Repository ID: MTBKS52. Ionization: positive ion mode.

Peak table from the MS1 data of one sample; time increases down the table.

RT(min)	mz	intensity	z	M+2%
17.42	548.534	3.4e1	-	-
17.42	413.290	2.9e1	-	-
17.42	742.724	1.6e1	-	-
17.42	124.092	1.1e1	-	-
17.43	636.649	6.0e1	-	-
17.43	604.592	6.0e1	-	-
17.43	581.582	4.6e1	-	-
17.43	688.676	4.5e1	-	-
17.43	588.558	4.5e1	-	-
17.43	573.522	3.2e1	-	-
17.43	556.478	1.7e1	-	-
17.43	215.126	1.7e1	-	-
17.43	173.087	1.1e1	-	-
17.44	630.598	4.3e1	-	-
17.44	628.585	3.5e1	-	-
17.44	391.304	2.2e1	-	-
17.44	136.029	1.3e1	-	-
17.45	552.558	6.1e1	1	-
17.45	576.557	5.2e1	-	-
17.45	575.524	3.3e1	-	-
17.45	265.967	2.8e1	-	-
17.45	585.524	2.4e1	-	-
17.45	584.606	2.3e1	-	-
17.45	533.479	2.1e1	-	-
17.45	182.195	4.2e1	-	-
17.46	540.559	4.4e1	-	-
17.46	702.707	3.7e1	-	-
17.46	534.504	3.5e1	-	-
17.46	617.578	2.9e1	-	-
17.46	547.495	2.8e1	-	-
17.47	676.671	5.0e1	-	-
17.47	637.653	3.9e1	-	-
17.47	587.526	2.6e1	-	-
17.47	726.698	2.1e1	-	-
17.47	495.468	1.3e1	-	-
17.48	548.516	4.2e1	-	-
17.48	644.606	3.9e1	-	-
17.48	565.560	3.8e1	-	-
17.48	217.115	2.7e1	-	-
17.48	657.630	2.5e1	-	-
17.48	339.359	2.4e1	-	-
17.48	569.593	2.4e1	-	-
17.48	506.480	1.9e1	-	-
17.48	571.499	1.8e1	-	-
17.49	652.664	4.7e1	-	-
17.49	391.291	1.5e1	-	-
17.49	750.545	1.1e1	-	-
17.50	624.645	5.1e1	-	-
17.50	579.564	4.2e1	-	-
17.50	577.562	3.1e1	-	-
17.50	546.512	2.6e1	-	-
17.50	136.023	9.4e0	-	-
17.50	623.629	5.0e1	-	-
17.50	549.523	3.1e1	-	-
17.50	586.548	3.0e1	-	-
17.50	700.670	2.9e1	-	-
17.50	583.600	2.7e1	-	-
17.50	508.494	2.4e1	-	-
17.50	682.717	2.1e1	-	-
17.50	124.088	1.6e1	-	-
17.50	500.516	1.3e1	-	-
17.50	112.111	1.1e1	-	-
17.51	590.575	5.2e1	-	-
17.51	494.482	2.4e1	-	-
17.51	559.503	2.0e1	-	-
17.51	583.499	1.6e1	-	-
17.51	229.151	1.4e1	-	-
17.51	451.419	1.0e1	-	-
17.52	651.659	3.5e1	-	-
17.52	640.586	2.8e1	-	-
17.52	561.527	2.6e1	-	-
17.52	523.515	2.1e1	-	-
17.52	236.983	1.1e1	-	-
17.52	282.220	8.4e0	-	-
17.53	550.540	4.7e1	-	-
17.53	619.604	4.4e1	-	-
17.53	554.571	4.3e1	-	-
17.53	581.591	3.7e1	-	-
17.53	537.517	3.4e1	-	-
17.53	702.694	2.9e1	-	-
17.53	699.652	2.3e1	-	-
17.53	557.484	1.5e1	-	-
17.53	441.321	1.1e1	-	-
17.54	566.571	6.0e1	-	-
17.54	621.613	4.7e1	-	-
17.54	635.633	3.5e1	-	-
17.54	672.646	3.4e1	-	-
17.54	158.972	2.6e1	-	-
17.54	641.593	2.3e1	-	-
17.54	484.495	1.9e1	-	-
17.54	480.466	1.6e1	-	-
17.55	578.566	5.9e1	-	-
17.55	568.579	5.0e1	-	-
17.55	633.607	4.2e1	-	-
17.55	614.576	3.4e1	-	-
17.55	563.541	3.2e1	-	-
17.55	522.500	3.1e1	-	-
17.55	718.721	3.1e1	-	-
17.55	598.631	2.8e1	-	-
17.55	600.562	2.7e1	-	-
17.55	525.527	2.4e1	-	-
17.55	639.552	2.3e1	-	-
17.55	639.674	1.9e1	-	-
17.55	514.541	1.7e1	-	-
17.56	265.974	2.8e1	-	-
17.56	584.617	2.6e1	-	-
17.56	520.496	2.6e1	-	-
17.56	698.647	2.1e1	-	-
17.56	513.528	1.1e1	-	-
17.56	536.515	4.1e1	-	-
17.56	655.614	2.4e1	-	-
17.56	466.446	1.6e1	-	-
17.56	112.116	1.3e1	-	-
17.57	601.544	3.0e1	-	-
17.57	535.512	2.1e1	-	-
17.57	714.697	2.1e1	-	-
17.57	611.667	2.1e1	-	-
17.58	201.241	4.4e1	-	-
17.58	522.511	3.4e1	-	-
17.58	565.540	3.2e1	-	-
17.59	645.619	3.9e1	-	-
17.60	618.592	5.9e1	-	-
17.60	273.176	3.8e1	-	-
17.61	510.507	3.0e1	-	-
17.61	145.989	2.1e1	-	-
17.61	685.653	1.6e1	-	-
17.61	598.505	1.3e1	-	-
17.61	157.089	1.2e1	-	-
17.61	646.635	5.9e1	-	-
17.61	690.683	4.4e1	-	-
17.61	710.690	2.6e1	-	-
17.61	529.440	1.0e1	-	-
17.62	692.690	5.2e1	-	-
17.62	575.537	2.5e1	-	-
17.62	605.919	2.5e1	-	-
17.62	583.607	2.3e1	-	-
17.62	487.377	2.0e1	-	-
17.63	660.639	4.1e1	-	-
17.63	553.553	2.9e1	-	-
17.63	561.521	2.6e1	-	-
17.64	566.897	5.7e1	-	-
17.64	676.671	4.6e1	-	-
17.64	469.934	4.3e1	-	-
17.64	704.691	3.6e1	-	-
17.64	462.871	1.4e1	-	-
17.65	607.601	4.7e1	-	-
17.65	770.859	4.0e1	-	-
17.65	540.555	3.7e1	-	-
17.65	413.281	3.4e1	-	-
17.65	129.991	2.8e1	-	-
17.65	627.574	2.4e1	-	-
17.65	788.743	9.6e0	-	-
17.66	562.541	4.4e1	-	-
17.66	554.567	4.4e1	-	-
17.66	703.654	2.1e1	-	-
17.66	523.505	2.0e1	-	-
17.66	102.094	1.7e1	-	-
17.67	702.881	4.6e1	-	-
17.67	838.845	3.4e1	-	-
17.67	537.525	3.0e1	-	-
17.67	512.518	2.7e1	-	-
17.67	681.614	2.4e1	-	-
17.67	545.491	2.2e1	-	-
17.67	841.813	1.8e1	-	-
17.67	753.696	1.1e1	-	-
17.67	634.891	4.5e1	-	-
17.67	551.534	3.8e1	-	-
17.67	659.639	3.3e1	-	-
17.67	532.483	2.4e1	-	-
17.67	487.385	1.9e1	-	-
17.67	767.773	1.5e1	-	-
17.67	431.939	9.1e0	-	-
17.68	661.631	4.1e1	-	-
17.68	548.521	3.9e1	-	-
17.68	605.898	2.3e1	-	-
17.68	537.921	2.2e1	-	-
17.68	726.689	1.6e1	-	-
17.68	468.467	1.1e1	-	-
17.69	498.913	6.0e1	-	-
17.69	646.627	5.8e1	-	-
17.69	638.646	4.8e1	-	-
17.69	663.657	3.5e1	-	-
17.69	522.512	3.4e1	-	-
17.69	670.640	3.2e1	-	-
17.69	771.703	1.1e1	-	-
17.70	688.667	4.5e1	-	-
17.70	565.552	3.9e1	-	-
17.70	571.509	2.4e1	-	-
17.70	870.811	1.7e1	-	-
17.70	773.802	1.7e1	-	-
17.71	554.577	4.4e1	-	-
17.71	536.526	4.3e1	-	-
17.71	588.550	3.6e1	-	-
17.71	628.580	3.2e1	-	-
17.71	687.640	3.0e1	-	-
17.71	685.630	2.7e1	-	-
17.71	509.480	2.1e1	-	-
17.71	511.512	1.5e1	-	-
17.72	338.349	5.8e1	-	-
17.72	591.560	5.2e1	-	-
